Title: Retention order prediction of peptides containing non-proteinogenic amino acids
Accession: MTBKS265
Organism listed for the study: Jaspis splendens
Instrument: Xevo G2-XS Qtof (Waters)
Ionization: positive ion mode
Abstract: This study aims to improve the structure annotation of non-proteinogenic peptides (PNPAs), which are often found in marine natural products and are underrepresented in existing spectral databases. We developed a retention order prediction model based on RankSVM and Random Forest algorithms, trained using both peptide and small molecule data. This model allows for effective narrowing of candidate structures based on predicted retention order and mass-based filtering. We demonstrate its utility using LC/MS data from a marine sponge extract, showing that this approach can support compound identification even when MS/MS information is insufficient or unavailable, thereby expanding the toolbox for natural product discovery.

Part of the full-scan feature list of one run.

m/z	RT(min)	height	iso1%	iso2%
464.143	4.17	3.4e2	-	-
159.964	4.19	2.8e2	-	-
116.104	4.19	2.8e2	-	-
128.952	4.19	3.5e2	-	-
141.963	4.19	3.3e2	-	-
273.043	4.20	5.2e2	-	-
111.028	4.20	2.9e2	-	-
113.964	4.20	3.9e2	-	-
464.127	4.20	4.1e2	-	-
273.038	4.20	3.5e2	-	-
89.504	4.20	2.7e2	-	-
319.046	4.21	4.7e2	-	-
116.107	4.21	2.6e2	-	-
114.971	4.21	3.6e2	-	-
141.955	4.21	4.6e2	-	-
319.042	4.22	5.7e2	-	-
130.966	4.22	3.1e2	-	-
349.061	4.22	3.6e2	-	-
145.927	4.23	2.6e2	-	-
113.965	4.24	3.3e2	-	-
141.953	4.25	3.6e2	-	-
116.106	4.26	2.7e2	-	-
176.077	4.26	3.4e2	-	-
96.960	4.27	4.7e2	-	-
273.036	4.27	3.6e2	-	-
130.970	4.27	3.8e2	-	-
116.104	4.27	3.4e2	-	-
319.034	4.27	2.7e2	-	-
125.096	4.28	3.0e2	-	-
113.964	4.28	4.5e2	-	-
89.508	4.28	2.7e2	-	-
96.958	4.28	3.6e2	-	-
186.961	4.29	4.0e2	-	-
98.512	4.29	3.2e2	-	-
273.043	4.29	2.8e2	-	-
251.185	4.29	2.7e2	-	-
130.961	4.30	2.8e2	-	-
145.931	4.30	2.6e2	-	-
273.035	4.30	3.5e2	-	-
128.948	4.30	2.8e2	-	-
433.112	4.30	6.5e2	-	-
141.962	4.30	3.1e2	-	-
130.965	4.31	3.7e2	-	-
145.926	4.31	2.6e2	-	-
113.962	4.31	3.4e2	-	-
116.109	4.32	2.7e2	-	-
102.091	4.32	2.6e2	-	-
186.963	4.33	2.8e2	-	-
96.957	4.33	5.0e2	-	-
319.045	4.33	4.0e2	-	-
273.037	4.33	2.8e2	-	-
186.956	4.33	5.3e2	-	-
128.952	4.33	2.6e2	-	-
145.932	4.34	3.4e2	-	-
113.967	4.34	2.9e2	-	-
141.959	4.34	4.4e2	-	-
186.953	4.34	4.8e2	-	-
433.107	4.34	3.8e2	-	-
273.040	4.35	4.2e2	-	-
319.041	4.35	3.2e2	-	-
382.012	4.36	3.4e2	-	-
128.950	4.36	2.6e2	-	-
137.022	4.36	3.8e2	-	-
546.058	4.36	3.4e2	-	-
221.080	4.37	3.0e2	-	-
546.062	4.37	2.7e2	-	-
186.960	4.37	4.7e2	-	-
277.003	4.37	6.6e2	-	-
116.106	4.37	3.4e2	-	-
382.022	4.37	3.1e2	-	-
113.962	4.38	4.0e2	-	-
166.060	4.38	4.9e2	-	-
96.963	4.38	2.8e2	-	-
166.055	4.38	4.0e2	-	-
319.045	4.38	5.3e2	-	-
424.039	4.38	4.0e2	-	-
382.013	4.39	4.4e2	-	-
141.957	4.39	4.3e2	-	-
276.998	4.39	6.1e2	-	-
263.971	4.40	4.2e2	-	-
186.955	4.40	3.6e2	-	-
166.055	4.40	3.4e2	-	-
304.994	4.40	5.3e2	-	-
96.963	4.41	3.6e2	-	-
277.004	4.41	3.4e2	-	-
130.967	4.42	2.9e2	-	-
423.040	4.42	3.9e2	-	-
273.039	4.42	3.1e2	-	-
186.950	4.42	3.0e2	-	-
433.111	4.42	4.6e2	40	-
96.960	4.44	4.5e2	-	-
319.043	4.45	4.3e2	-	-
113.963	4.45	3.4e2	-	-
186.962	4.46	4.1e2	-	-
186.952	4.46	4.2e2	-	-
99.514	4.46	2.7e2	-	-
111.018	4.46	2.8e2	-	-
96.964	4.47	4.5e2	-	-
319.048	4.47	4.0e2	-	-
99.511	4.48	2.7e2	-	-
